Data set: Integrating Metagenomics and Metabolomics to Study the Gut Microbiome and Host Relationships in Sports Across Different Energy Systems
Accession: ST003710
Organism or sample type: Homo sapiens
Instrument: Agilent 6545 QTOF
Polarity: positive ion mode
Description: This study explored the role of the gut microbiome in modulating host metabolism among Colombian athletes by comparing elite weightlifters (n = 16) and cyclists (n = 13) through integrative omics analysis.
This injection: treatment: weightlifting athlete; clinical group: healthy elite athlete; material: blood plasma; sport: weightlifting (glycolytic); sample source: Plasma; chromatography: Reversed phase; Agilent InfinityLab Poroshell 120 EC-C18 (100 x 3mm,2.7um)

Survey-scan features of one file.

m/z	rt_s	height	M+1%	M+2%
559.398	938	1.9e3	-	-
717.641	938	1.2e3	-	-
561.414	939	8.6e3	-	-
107.086	939	3.1e3	-	-
504.415	939	2.0e3	-	-
283.264	939	1.8e3	-	-
913.528	939	1.5e3	-	-
543.431	939	1.3e3	-	-
326.398	940	1.6e3	-	-
864.507	940	1.4e3	-	-
550.630	941	2.0e3	-	-
779.598	941	1.9e3	-	-
890.504	941	1.6e3	-	-
537.414	942	4.3e3	-	-
776.608	942	1.9e3	-	-
584.479	942	1.8e3	-	-
770.514	942	1.7e3	-	-
587.457	942	1.3e3	-	-
430.384	943	5.5e3	-	-
799.668	943	4.6e3	-	-
469.425	943	3.8e3	-	-
59.049	943	3.1e3	-	-
822.597	943	3.0e3	-	-
608.465	943	2.2e3	-	-
212.237	943	2.1e3	-	-
944.453	943	1.7e3	-	-
899.473	943	1.5e3	-	-
785.490	944	2.4e3	-	-
150.027	944	2.0e3	-	-
725.661	944	1.9e3	-	-
846.638	944	1.9e3	-	-
380.250	944	1.4e3	-	-
804.664	944	1.2e3	-	-
62.929	945	2.7e3	-	-
751.548	945	2.5e3	-	-
489.355	945	1.7e3	-	-
536.165	945	1.4e3	-	-
304.334	945	1.4e3	-	-
735.574	946	6.7e3	-	-
928.478	946	5.7e3	64	-
533.381	946	1.6e3	-	-
129.019	946	1.5e3	-	-
541.446	947	2.8e3	-	-
431.388	947	2.8e3	-	-
888.523	947	1.8e3	-	-
779.582	947	1.8e3	-	-
769.668	947	1.3e3	-	-
732.606	947	6.8e3	-	-
753.587	947	1.8e3	-	-
291.232	948	7.1e3	-	-
507.346	948	4.1e3	-	-
525.308	948	3.0e3	-	-
778.577	948	2.2e3	-	-
888.487	948	2.0e3	-	-
748.568	948	1.9e3	-	-
828.678	948	1.9e3	-	-
405.374	949	7.9e3	-	-
539.432	949	6.7e3	-	-
773.652	949	3.2e3	-	-
815.694	949	2.9e3	-	-
361.275	949	2.4e3	-	-
719.601	949	1.9e3	-	-
520.410	949	1.5e3	-	-
375.362	949	1.5e3	-	-
866.500	949	1.3e3	-	-
179.143	949	1.3e3	-	-
773.623	950	5.4e3	-	-
279.093	950	2.4e3	-	-
77.039	950	1.9e3	-	-
992.749	950	1.7e3	-	-
700.572	950	1.6e3	-	-
97.101	951	4.3e3	-	-
111.117	951	3.3e3	-	-
170.154	951	2.7e3	-	-
595.352	951	2.6e3	-	-
139.112	951	2.3e3	-	-
181.158	951	1.4e3	-	-
391.358	952	8.5e3	-	-
226.217	952	3.7e3	-	-
128.107	952	3.4e3	-	-
163.148	952	3.3e3	-	-
150.027	952	2.3e3	-	-
577.388	953	5.6e3	40	-
754.571	953	3.8e3	53	-
485.399	953	3.3e3	-	-
543.403	953	2.4e3	-	-
862.507	953	2.4e3	-	-
848.649	953	2.4e3	-	-
722.555	953	2.3e3	-	-
739.541	953	2.3e3	-	-
155.070	953	1.4e3	-	-
814.573	954	7.9e3	60	-
835.661	954	7.3e3	-	-
823.531	954	7.2e3	-	-
441.298	954	5.1e3	-	-
822.599	954	4.8e3	51	-
356.190	954	4.1e3	-	-
121.101	954	4.1e3	-	-
315.163	954	3.9e3	-	-
842.601	954	3.9e3	-	-
826.557	954	3.7e3	-	-
397.217	954	3.6e3	-	-
844.579	954	3.3e3	-	-
860.612	954	3.3e3	-	-
844.618	954	3.1e3	-	-
429.374	954	3.1e3	-	-
754.592	954	2.9e3	-	-
223.169	954	2.9e3	-	-
779.598	954	2.8e3	-	-
635.485	954	2.7e3	-	-
840.588	954	2.5e3	-	-
850.610	954	2.4e3	-	-
475.379	954	2.3e3	-	-
633.471	954	2.2e3	-	-
770.519	954	2.0e3	-	-
111.081	954	1.8e3	-	-
910.517	954	1.8e3	-	-
848.618	954	1.7e3	-	-
355.072	954	1.6e3	-	-
862.632	954	1.6e3	-	-
816.631	955	3.9e3	-	-
114.092	955	3.7e3	-	-
212.202	955	3.3e3	-	-
739.567	955	2.7e3	-	-
203.143	955	2.6e3	-	-
565.443	955	2.3e3	-	-
419.354	955	2.0e3	-	-
594.484	955	1.9e3	-	-
735.611	955	1.6e3	-	-
254.248	956	4.9e3	-	-
789.668	956	4.7e3	57	-
69.070	956	3.9e3	-	-
240.232	956	3.9e3	-	-
268.264	956	3.9e3	-	-
184.170	956	3.5e3	-	-
303.305	956	3.4e3	-	-
198.185	956	3.4e3	-	-
135.117	956	3.2e3	-	-
823.639	956	3.2e3	-	-
282.280	956	3.0e3	-	-
822.487	956	2.9e3	-	-
142.123	956	2.8e3	-	-
156.138	956	2.6e3	-	-
100.076	956	2.4e3	-	-
149.132	956	2.1e3	-	-
125.096	956	2.1e3	-	-
83.086	956	1.9e3	-	-
340.392	956	1.8e3	-	-
399.251	956	1.8e3	-	-
520.435	956	1.7e3	-	-
697.655	957	5.4e3	-	-
733.612	957	2.8e3	-	-
212.238	957	1.9e3	-	-
540.499	958	6.2e3	-	-
403.358	958	2.6e3	-	-
888.502	958	2.0e3	-	-
501.395	958	1.9e3	-	-
317.269	959	8.0e3	-	-
557.457	959	7.9e3	-	-
579.403	959	7.5e3	-	-
299.258	959	7.4e3	-	-
253.253	959	7.0e3	-	-
207.174	959	5.8e3	-	-
279.232	959	5.7e3	-	-
775.603	959	4.5e3	-	-
105.070	959	3.4e3	-	-
123.117	959	3.2e3	-	-
133.101	959	3.0e3	-	-
119.086	959	2.7e3	-	-
541.449	959	2.2e3	-	-
628.508	959	1.5e3	-	-
81.070	960	3.4e3	-	-
1000.289	960	2.1e3	-	-
369.430	960	2.0e3	-	-
744.694	960	1.9e3	-	-
77.039	960	1.8e3	-	-
584.479	960	1.8e3	-	-
612.558	961	4.7e3	-	-
537.413	961	3.3e3	-	-
478.330	961	2.1e3	-	-
698.658	961	1.6e3	-	-
700.524	962	4.1e3	-	-
711.505	962	3.6e3	82	-
62.929	962	1.9e3	-	-
888.521	962	1.7e3	-	-
721.593	963	1.7e3	-	-
800.040	963	1.3e3	-	-
284.296	964	6.3e3	-	-
614.599	964	4.3e3	-	-
638.573	964	2.0e3	-	-
433.368	965	8.5e3	40	-
415.358	965	4.1e3	-	-
451.379	965	2.7e3	-	-
561.488	965	2.1e3	-	-
846.635	965	1.9e3	-	-
706.537	965	1.8e3	-	-
270.333	965	1.6e3	-	-
798.631	966	7.0e3	40	-
752.560	966	7.0e3	54	-
740.557	966	4.5e3	-	-
755.544	966	4.4e3	-	-
656.495	966	4.4e3	-	-
617.476	966	4.3e3	-	-
740.522	966	4.0e3	-	-
689.492	966	3.5e3	-	-
778.574	966	3.5e3	-	-
824.649	966	3.2e3	52	-
821.590	966	3.2e3	-	-
149.036	966	2.8e3	-	-
872.554	966	2.3e3	-	-
533.457	966	2.2e3	-	-
845.628	966	2.1e3	-	-
920.470	966	2.0e3	-	-
830.691	966	1.9e3	-	-
503.377	966	1.6e3	-	-
774.510	966	1.6e3	-	-
721.481	966	1.5e3	-	-
520.410	966	1.5e3	-	-
802.541	967	8.0e3	51	-
575.468	967	7.8e3	35	-
467.374	967	7.3e3	-	-
593.478	967	6.7e3	-	-
835.660	967	6.5e3	-	-
341.179	967	6.3e3	-	-
789.562	967	6.0e3	-	-
854.574	967	5.7e3	59	-
615.460	967	5.5e3	33	-
750.544	967	5.1e3	59	-
816.637	967	4.1e3	-	-
265.253	967	4.1e3	-	-
697.526	967	3.1e3	-	-
824.612	967	3.0e3	-	-
739.573	967	3.0e3	-	-
370.250	967	3.0e3	-	-
779.600	967	2.9e3	-	-
449.362	967	2.8e3	-	-
817.628	967	2.7e3	-	-
283.264	967	2.6e3	-	-
743.539	967	2.6e3	-	-
493.387	967	2.5e3	-	-
738.545	967	2.4e3	-	-
847.543	967	2.4e3	-	-
856.716	967	2.3e3	-	-
861.615	967	2.3e3	-	-
167.034	967	2.3e3	-	-
293.175	967	2.1e3	-	-
1096.745	967	2.1e3	-	-
719.537	967	1.9e3	-	-
575.504	967	1.7e3	-	-
874.565	967	1.7e3	-	-
631.483	967	1.6e3	-	-
567.462	967	1.5e3	-	-
849.621	967	1.4e3	-	-
821.625	968	5.9e3	-	-
447.347	968	4.1e3	-	-
805.616	968	3.0e3	-	-
667.982	968	2.4e3	-	-
720.555	968	2.4e3	-	-
127.148	968	1.8e3	-	-
826.594	968	1.7e3	-	-
149.058	968	1.5e3	-	-
850.634	968	1.5e3	-	-
792.706	968	1.4e3	-	-
839.635	969	3.8e3	47	-
150.027	969	3.0e3	-	-
207.175	969	2.4e3	-	-
733.604	969	2.4e3	-	-
837.675	969	1.8e3	-	-
405.373	970	8.2e3	-	-
793.559	970	6.9e3	-	-
407.389	970	5.6e3	-	-
612.470	970	5.2e3	47	-
719.578	970	3.6e3	-	-
423.385	970	3.3e3	-	-
707.588	970	1.7e3	-	-
540.443	970	1.6e3	-	-
677.560	971	4.9e3	47	-
391.342	971	2.6e3	-	-
463.377	971	2.5e3	-	-
645.468	972	8.5e3	62	-
535.399	972	6.5e3	-	-
800.613	972	3.7e3	-	-
817.652	972	1.6e3	-	-
720.589	973	2.7e3	-	-
734.616	973	2.3e3	-	-
779.574	973	2.1e3	-	-
850.667	973	1.9e3	-	-
253.253	974	7.5e3	-	-
263.238	974	6.9e3	-	-
568.442	974	5.5e3	-	-
579.403	974	5.3e3	-	-
828.609	974	4.5e3	-	-
666.640	974	4.1e3	43	-
95.086	974	3.8e3	-	-
541.448	974	2.4e3	-	-
748.609	974	2.2e3	-	-
81.070	974	2.1e3	-	-
794.725	974	1.7e3	-	-
408.368	974	1.6e3	-	-
568.472	974	1.5e3	-	-
933.511	974	1.3e3	-	-
898.611	975	1.8e3	-	-
910.521	975	1.5e3	-	-
556.443	975	1.5e3	-	-
547.434	975	1.5e3	-	-
159.065	976	7.7e3	-	-
838.631	976	7.1e3	-	-
523.324	976	4.1e3	-	-
441.322	976	4.0e3	-	-
804.591	976	3.5e3	63	-
590.451	976	3.4e3	-	-
799.634	976	3.0e3	-	-
391.345	976	2.5e3	-	-
551.466	976	1.6e3	-	-
477.395	977	4.9e3	-	-
309.280	977	4.2e3	-	-
133.086	977	3.9e3	-	-
520.423	977	2.9e3	-	-
838.676	977	1.8e3	-	-
754.655	977	1.5e3	-	-
524.416	978	6.7e3	-	-
601.473	978	3.4e3	-	-
539.432	978	2.4e3	-	-
107.086	978	2.2e3	-	-
567.463	978	1.9e3	-	-
542.452	978	1.6e3	-	-
795.069	978	1.4e3	-	-
642.630	979	5.1e3	51	-
552.197	979	2.3e3	-	-
755.541	979	2.3e3	-	-
824.621	979	2.2e3	84	-
779.586	979	1.8e3	-	-
790.680	979	1.7e3	-	-
575.505	979	1.7e3	-	-
700.526	979	1.6e3	-	-
561.414	979	1.6e3	-	-
800.671	980	2.9e3	-	-
865.528	980	1.7e3	-	-
197.190	981	5.9e3	-	-
804.604	981	2.9e3	-	-
628.512	981	2.8e3	-	-
119.086	981	1.9e3	-	-
298.380	981	1.9e3	-	-
116.972	981	1.8e3	-	-
874.561	981	1.3e3	-	-
480.390	982	6.8e3	-	-
789.670	982	3.2e3	-	-
62.929	982	2.0e3	-	-
251.201	982	1.7e3	-	-
114.091	982	1.5e3	-	-
828.655	982	1.4e3	-	-
798.630	983	6.4e3	-	-
748.530	983	3.6e3	-	-
757.588	983	3.1e3	-	-
1096.795	983	3.0e3	-	-
742.621	983	3.0e3	-	-
548.901	983	2.7e3	-	-
824.596	983	2.2e3	-	-
779.572	983	2.0e3	-	-
587.456	983	1.6e3	-	-
821.529	983	1.5e3	-	-
503.377	984	1.8e3	-	-
794.728	984	1.6e3	-	-
281.248	985	6.5e3	-	-
212.238	985	2.1e3	-	-
543.430	985	1.9e3	-	-
734.624	985	1.8e3	-	-
281.052	985	1.6e3	-	-
868.963	985	1.5e3	-	-
436.365	986	6.1e3	43	-
1052.768	986	4.7e3	48	-
526.888	986	3.9e3	-	-
372.294	986	2.1e3	-	-
825.649	986	1.6e3	-	-
898.316	987	1.9e3	-	-
540.453	987	1.4e3	-	-
851.253	988	3.7e3	82	50
870.653	988	2.5e3	-	-
256.300	988	2.0e3	-	-
922.472	988	2.0e3	-	-
768.497	988	1.9e3	-	-
850.570	988	1.8e3	-	-
920.470	988	1.8e3	-	-
504.874	989	4.6e3	57	-
1008.742	989	4.5e3	-	-
898.463	989	2.4e3	-	-
339.366	989	2.2e3	-	-
319.299	990	4.6e3	-	-
850.252	990	3.6e3	-	-
610.504	990	2.8e3	-	-
800.577	990	2.6e3	-	-
669.495	990	2.0e3	-	-
825.607	990	1.3e3	-	-
517.388	991	7.4e3	-	-
267.268	991	4.6e3	-	-
482.861	991	4.3e3	-	-
452.395	991	3.9e3	-	-
549.451	991	3.4e3	-	-
773.652	991	3.0e3	-	-
633.469	991	2.6e3	-	-
